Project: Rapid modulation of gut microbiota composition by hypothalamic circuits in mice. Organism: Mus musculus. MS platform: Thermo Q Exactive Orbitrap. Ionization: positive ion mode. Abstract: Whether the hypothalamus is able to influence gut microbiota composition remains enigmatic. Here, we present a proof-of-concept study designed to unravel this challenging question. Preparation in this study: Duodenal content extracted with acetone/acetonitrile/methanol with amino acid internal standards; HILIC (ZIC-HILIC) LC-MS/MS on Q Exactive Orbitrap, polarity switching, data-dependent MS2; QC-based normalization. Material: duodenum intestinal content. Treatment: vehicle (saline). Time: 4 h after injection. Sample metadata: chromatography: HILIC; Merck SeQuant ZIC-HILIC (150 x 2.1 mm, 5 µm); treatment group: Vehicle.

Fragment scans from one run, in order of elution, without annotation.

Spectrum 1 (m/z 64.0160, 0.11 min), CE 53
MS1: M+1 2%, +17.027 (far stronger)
51.456 857 / 56.400 696 / 60.346 878 / 64.019 1000

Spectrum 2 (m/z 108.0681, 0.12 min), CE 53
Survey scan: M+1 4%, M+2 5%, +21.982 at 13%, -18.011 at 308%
63.000 1000 / 92.004 998

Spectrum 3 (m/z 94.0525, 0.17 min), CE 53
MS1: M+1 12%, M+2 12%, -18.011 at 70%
53.026 989 / 70.536 876 / 75.314 906 / 82.844 927 / 92.004 1000

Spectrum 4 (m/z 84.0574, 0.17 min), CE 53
53.003 611 / 56.050 1000

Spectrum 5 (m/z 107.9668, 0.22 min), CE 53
63.000 1000 / 72.081 400 / 92.932 352

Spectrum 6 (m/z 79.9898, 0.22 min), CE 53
53.257 1000

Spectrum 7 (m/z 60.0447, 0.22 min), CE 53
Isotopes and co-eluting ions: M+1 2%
60.045 93 / 60.081 1000

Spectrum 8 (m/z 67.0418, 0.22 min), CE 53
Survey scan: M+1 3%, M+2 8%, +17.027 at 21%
51.404 1000

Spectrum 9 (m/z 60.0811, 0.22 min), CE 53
60.045 110 / 60.081 1000

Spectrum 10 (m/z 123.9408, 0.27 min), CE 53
77.091 1000 / 92.003 828

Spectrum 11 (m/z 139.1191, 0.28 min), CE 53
92.110 537 / 93.045 455 / 98.060 1000 / 121.040 714 / 139.123 485

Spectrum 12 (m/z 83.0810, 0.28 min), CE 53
65.250 855 / 65.734 1000

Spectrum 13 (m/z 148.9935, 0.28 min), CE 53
71.292 917 / 71.929 843 / 85.456 867 / 143.132 1000

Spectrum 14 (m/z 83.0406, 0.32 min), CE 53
60.808 1000 / 68.954 974

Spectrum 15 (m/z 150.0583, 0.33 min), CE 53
56.050 1000 / 61.011 941 / 92.000 472 / 92.005 627

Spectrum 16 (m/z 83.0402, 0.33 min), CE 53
57.526 443 / 74.096 1000

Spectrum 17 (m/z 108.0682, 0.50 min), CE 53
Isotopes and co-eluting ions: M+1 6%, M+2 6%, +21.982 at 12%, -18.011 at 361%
63.000 967 / 92.001 1000

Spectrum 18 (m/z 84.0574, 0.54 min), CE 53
56.050 1000 / 58.375 346 / 68.464 338 / 71.461 392

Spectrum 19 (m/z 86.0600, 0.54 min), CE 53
58.066 333 / 86.060 1000

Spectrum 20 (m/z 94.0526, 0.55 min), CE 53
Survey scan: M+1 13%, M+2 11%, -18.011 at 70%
50.988 933 / 52.674 845 / 71.652 940 / 73.586 1000 / 75.143 849

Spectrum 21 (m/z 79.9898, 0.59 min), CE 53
60.727 774 / 61.409 798 / 66.952 1000

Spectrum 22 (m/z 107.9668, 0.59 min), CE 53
63.000 1000 / 67.042 601 / 98.056 387

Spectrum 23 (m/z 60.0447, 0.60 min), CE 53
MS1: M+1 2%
54.967 54 / 60.045 1000

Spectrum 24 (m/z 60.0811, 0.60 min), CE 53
60.045 91 / 60.081 1000

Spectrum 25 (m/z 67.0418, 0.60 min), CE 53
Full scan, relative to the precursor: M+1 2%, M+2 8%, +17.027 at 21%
52.367 927 / 59.641 1000 / 63.429 990

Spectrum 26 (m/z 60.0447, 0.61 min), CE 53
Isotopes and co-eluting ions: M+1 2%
50.444 999 / 57.867 1000

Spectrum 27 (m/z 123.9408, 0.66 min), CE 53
77.091 1000

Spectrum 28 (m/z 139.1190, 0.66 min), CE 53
55.998 286 / 92.001 852 / 92.110 682 / 93.045 407 / 98.060 754 / 110.128 380 / 121.040 1000

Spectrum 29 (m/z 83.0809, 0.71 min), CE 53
69.593 791 / 69.725 814 / 71.138 799 / 74.699 1000 / 81.323 756

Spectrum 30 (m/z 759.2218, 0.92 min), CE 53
55.055 639 / 92.005 859 / 105.070 630 / 184.183 604 / 190.959 611 / 246.789 619 / 361.394 701 / 644.165 766 / 685.698 723 / 759.212 1000

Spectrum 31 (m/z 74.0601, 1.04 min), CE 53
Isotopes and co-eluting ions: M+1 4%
56.050 1000 / 74.060 873

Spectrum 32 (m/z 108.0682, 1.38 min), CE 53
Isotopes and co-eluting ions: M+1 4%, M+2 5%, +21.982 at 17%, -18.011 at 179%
56.036 513 / 63.000 1000 / 74.927 558 / 86.877 550

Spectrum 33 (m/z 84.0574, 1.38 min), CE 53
53.711 248 / 54.561 263 / 55.682 290 / 56.050 1000 / 61.353 275

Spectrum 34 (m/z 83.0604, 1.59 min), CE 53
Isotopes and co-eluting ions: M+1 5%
83.061 1000

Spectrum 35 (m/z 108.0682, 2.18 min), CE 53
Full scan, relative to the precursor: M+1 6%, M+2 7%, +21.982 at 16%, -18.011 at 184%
63.000 484 / 76.073 289 / 92.004 1000

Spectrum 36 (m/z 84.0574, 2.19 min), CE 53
50.037 304 / 56.050 1000 / 70.883 348

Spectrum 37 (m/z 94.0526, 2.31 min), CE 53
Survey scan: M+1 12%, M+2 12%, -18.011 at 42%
52.019 942 / 63.580 778 / 67.676 1000 / 71.567 936 / 79.950 826

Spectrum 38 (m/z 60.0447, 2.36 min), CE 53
57.053 65 / 60.045 1000

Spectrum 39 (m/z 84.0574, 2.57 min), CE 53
56.050 1000

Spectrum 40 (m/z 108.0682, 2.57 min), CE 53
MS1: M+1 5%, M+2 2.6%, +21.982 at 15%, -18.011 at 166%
57.938 1000 / 71.072 992

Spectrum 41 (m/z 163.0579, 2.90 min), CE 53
58.066 1000 / 58.995 753 / 59.069 824 / 59.999 317 / 73.011 159 / 74.014 139 / 86.990 132 / 100.030 275 / 117.057 158 / 146.035 156

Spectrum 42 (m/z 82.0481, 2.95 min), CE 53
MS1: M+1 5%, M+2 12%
50.093 925 / 50.715 818 / 52.140 901 / 60.857 930 / 61.544 937 / 70.678 918 / 71.628 1000

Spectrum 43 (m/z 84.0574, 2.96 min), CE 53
55.502 592 / 56.050 1000 / 70.456 552 / 71.199 573

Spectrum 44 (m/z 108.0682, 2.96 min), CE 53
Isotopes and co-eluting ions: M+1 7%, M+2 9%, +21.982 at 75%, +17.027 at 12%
63.000 1000 / 65.039 664 / 67.042 578

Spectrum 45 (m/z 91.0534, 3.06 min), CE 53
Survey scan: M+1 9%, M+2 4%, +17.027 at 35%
51.569 115 / 52.818 134 / 55.113 129 / 71.231 129 / 73.084 1000 / 73.805 136 / 88.295 124

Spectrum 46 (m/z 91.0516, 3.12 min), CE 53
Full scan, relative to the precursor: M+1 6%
53.002 136 / 60.901 117 / 73.078 148 / 73.084 1000

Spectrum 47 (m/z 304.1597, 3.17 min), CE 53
58.065 244 / 65.039 125 / 91.054 1000 / 212.237 81

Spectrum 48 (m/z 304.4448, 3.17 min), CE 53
58.066 241 / 65.039 120 / 91.054 1000 / 212.237 87

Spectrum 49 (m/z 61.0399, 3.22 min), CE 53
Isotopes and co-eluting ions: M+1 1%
61.040 1000 / 61.084 11

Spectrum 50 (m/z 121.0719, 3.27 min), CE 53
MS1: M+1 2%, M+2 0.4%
61.040 1000

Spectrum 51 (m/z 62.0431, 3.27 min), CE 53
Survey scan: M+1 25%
52.745 11 / 59.273 11 / 62.043 1000

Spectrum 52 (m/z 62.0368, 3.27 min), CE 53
56.376 17 / 62.037 1000

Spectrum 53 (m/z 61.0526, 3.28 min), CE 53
61.040 1000

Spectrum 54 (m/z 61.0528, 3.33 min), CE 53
61.040 1000

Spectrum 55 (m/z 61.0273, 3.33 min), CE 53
61.040 1000

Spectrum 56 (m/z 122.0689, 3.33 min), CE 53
61.040 1000 / 62.037 388 / 62.043 578

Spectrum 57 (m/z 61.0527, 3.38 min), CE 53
61.040 1000

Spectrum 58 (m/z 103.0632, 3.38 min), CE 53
61.040 1000 / 62.037 352 / 62.043 476

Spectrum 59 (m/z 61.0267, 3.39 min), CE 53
61.040 1000

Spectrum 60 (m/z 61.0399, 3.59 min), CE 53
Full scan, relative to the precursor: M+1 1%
61.040 1000 / 61.084 17

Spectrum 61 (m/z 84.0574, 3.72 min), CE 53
56.050 1000 / 75.022 413

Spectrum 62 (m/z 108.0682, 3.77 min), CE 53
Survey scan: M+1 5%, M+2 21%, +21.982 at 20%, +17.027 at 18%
63.000 1000 / 78.096 558 / 93.886 586

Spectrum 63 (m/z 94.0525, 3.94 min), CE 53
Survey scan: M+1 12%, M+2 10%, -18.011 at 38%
52.019 1000 / 64.008 577 / 72.910 581 / 92.002 741

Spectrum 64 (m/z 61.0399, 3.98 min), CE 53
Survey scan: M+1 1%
50.518 13 / 55.207 13 / 61.040 1000

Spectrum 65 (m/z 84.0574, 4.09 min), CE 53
50.231 708 / 55.347 858 / 56.050 1000 / 57.193 735

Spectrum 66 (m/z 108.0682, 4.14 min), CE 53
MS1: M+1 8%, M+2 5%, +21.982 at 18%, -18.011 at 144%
63.000 1000 / 92.000 643

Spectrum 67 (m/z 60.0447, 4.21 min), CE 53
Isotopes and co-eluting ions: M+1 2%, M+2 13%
57.850 76 / 60.045 1000

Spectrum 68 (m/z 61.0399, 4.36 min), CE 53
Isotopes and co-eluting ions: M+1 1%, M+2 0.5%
61.040 1000 / 61.084 74

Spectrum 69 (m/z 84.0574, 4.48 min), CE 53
56.050 1000

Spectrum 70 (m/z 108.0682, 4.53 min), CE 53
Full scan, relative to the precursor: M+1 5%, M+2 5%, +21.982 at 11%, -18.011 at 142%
63.000 484 / 80.026 271 / 92.004 1000

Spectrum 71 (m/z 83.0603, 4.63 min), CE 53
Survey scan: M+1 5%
51.201 229 / 52.805 253 / 55.361 277 / 64.911 260 / 77.571 274 / 78.141 285 / 83.061 1000

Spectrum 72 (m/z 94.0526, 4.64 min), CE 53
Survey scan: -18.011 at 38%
52.019 728 / 53.464 399 / 58.828 381 / 72.820 449 / 92.004 1000

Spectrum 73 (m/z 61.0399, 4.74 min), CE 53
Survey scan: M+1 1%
57.089 17 / 61.040 1000

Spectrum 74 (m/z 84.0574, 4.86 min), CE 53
56.050 1000 / 68.040 352

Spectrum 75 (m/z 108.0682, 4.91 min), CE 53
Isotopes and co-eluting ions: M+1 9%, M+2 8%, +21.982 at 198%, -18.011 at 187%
63.000 511 / 87.980 344 / 92.002 1000

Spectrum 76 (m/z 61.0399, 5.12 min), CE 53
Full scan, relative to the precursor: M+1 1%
57.853 24 / 61.040 1000

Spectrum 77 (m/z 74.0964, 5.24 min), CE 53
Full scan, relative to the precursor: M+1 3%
56.050 29 / 74.097 1000

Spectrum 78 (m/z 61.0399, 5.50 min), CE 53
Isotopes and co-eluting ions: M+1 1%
54.033 25 / 59.445 28 / 61.040 1000

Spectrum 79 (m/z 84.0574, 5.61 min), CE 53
54.492 397 / 56.050 1000 / 76.261 490

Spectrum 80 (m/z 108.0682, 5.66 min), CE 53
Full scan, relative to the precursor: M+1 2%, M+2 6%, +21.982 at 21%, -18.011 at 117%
63.000 1000 / 66.034 659

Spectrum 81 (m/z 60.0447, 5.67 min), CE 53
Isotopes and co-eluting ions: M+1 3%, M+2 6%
60.045 156 / 60.081 1000

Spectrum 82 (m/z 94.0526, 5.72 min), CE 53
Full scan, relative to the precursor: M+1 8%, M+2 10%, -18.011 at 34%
56.313 953 / 65.411 671 / 69.937 689 / 81.704 793 / 86.681 765 / 89.527 1000

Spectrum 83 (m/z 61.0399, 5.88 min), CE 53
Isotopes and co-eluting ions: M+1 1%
54.173 37 / 61.040 1000

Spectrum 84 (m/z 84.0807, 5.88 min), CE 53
56.050 352 / 84.081 1000

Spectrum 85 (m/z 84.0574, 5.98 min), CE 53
53.002 521 / 56.050 1000

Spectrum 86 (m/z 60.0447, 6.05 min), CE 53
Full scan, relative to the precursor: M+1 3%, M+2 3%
56.003 39 / 60.045 1000

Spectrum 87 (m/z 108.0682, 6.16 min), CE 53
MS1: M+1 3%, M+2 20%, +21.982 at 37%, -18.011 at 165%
63.000 1000 / 71.455 650 / 76.355 726 / 94.303 650 / 98.677 653

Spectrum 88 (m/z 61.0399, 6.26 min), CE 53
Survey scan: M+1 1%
53.372 20 / 61.040 1000

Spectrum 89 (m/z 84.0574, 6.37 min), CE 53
53.003 865 / 56.050 1000

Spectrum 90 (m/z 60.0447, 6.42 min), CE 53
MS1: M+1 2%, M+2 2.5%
57.790 28 / 60.045 1000

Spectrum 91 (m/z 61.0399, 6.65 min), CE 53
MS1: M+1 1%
51.542 16 / 55.672 15 / 61.040 1000

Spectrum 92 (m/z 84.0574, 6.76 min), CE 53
53.003 586 / 56.050 1000 / 63.917 465

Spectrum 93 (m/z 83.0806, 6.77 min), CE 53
66.175 717 / 74.096 1000 / 75.894 574 / 77.121 565

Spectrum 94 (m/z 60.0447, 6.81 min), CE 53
60.045 715 / 60.081 1000

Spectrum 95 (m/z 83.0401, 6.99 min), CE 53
50.465 784 / 50.487 780 / 53.652 749 / 71.501 842 / 81.343 1000

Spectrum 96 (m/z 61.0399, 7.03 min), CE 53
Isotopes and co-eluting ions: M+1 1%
61.040 1000 / 61.084 46

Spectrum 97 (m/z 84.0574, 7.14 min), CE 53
53.003 793 / 56.050 1000 / 60.977 397 / 80.060 405

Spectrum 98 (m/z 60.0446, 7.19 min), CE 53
60.045 358 / 60.081 1000

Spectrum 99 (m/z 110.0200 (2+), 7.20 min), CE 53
65.555 719 / 76.280 764 / 91.590 887 / 101.244 809 / 170.288 880 / 192.228 1000 / 192.638 861

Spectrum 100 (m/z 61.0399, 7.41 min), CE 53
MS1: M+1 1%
61.040 1000 / 61.084 39

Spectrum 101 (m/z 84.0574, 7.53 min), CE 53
53.003 291 / 56.050 1000

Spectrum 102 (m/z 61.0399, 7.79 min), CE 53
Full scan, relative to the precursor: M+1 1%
56.873 11 / 61.040 1000

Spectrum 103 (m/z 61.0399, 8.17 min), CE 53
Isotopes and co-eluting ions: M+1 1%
53.408 20 / 54.221 21 / 61.040 1000

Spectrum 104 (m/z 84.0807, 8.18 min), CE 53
53.002 269 / 84.081 1000

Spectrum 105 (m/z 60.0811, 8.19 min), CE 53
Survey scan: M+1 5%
60.045 9 / 60.081 1000

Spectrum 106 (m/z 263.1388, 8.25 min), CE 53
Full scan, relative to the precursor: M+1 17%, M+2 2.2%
70.065 1000 / 92.002 66 / 263.139 185

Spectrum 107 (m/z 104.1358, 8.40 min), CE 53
58.065 263 / 59.073 54 / 60.081 1000

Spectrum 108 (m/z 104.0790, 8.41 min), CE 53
58.065 258 / 59.073 51 / 60.081 1000

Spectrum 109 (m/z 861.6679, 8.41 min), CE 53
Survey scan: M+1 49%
60.081 419 / 92.000 24 / 104.107 1000 / 861.670 340

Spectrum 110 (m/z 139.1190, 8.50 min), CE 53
92.110 1000 / 139.119 29

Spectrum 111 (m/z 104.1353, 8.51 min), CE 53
58.065 261 / 59.073 55 / 60.081 1000

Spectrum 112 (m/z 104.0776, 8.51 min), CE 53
58.065 255 / 59.073 54 / 60.081 1000

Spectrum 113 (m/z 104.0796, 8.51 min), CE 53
58.065 255 / 59.073 58 / 60.081 1000

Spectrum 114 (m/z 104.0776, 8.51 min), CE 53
58.065 249 / 59.073 52 / 60.081 1000

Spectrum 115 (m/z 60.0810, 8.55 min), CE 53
60.045 36 / 60.081 1000

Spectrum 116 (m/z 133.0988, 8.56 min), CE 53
86.097 239 / 87.100 1000

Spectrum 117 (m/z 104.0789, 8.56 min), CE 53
58.065 265 / 59.073 55 / 60.081 1000

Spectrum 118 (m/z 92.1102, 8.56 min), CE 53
52.019 139 / 56.013 135 / 75.981 91 / 92.110 1000
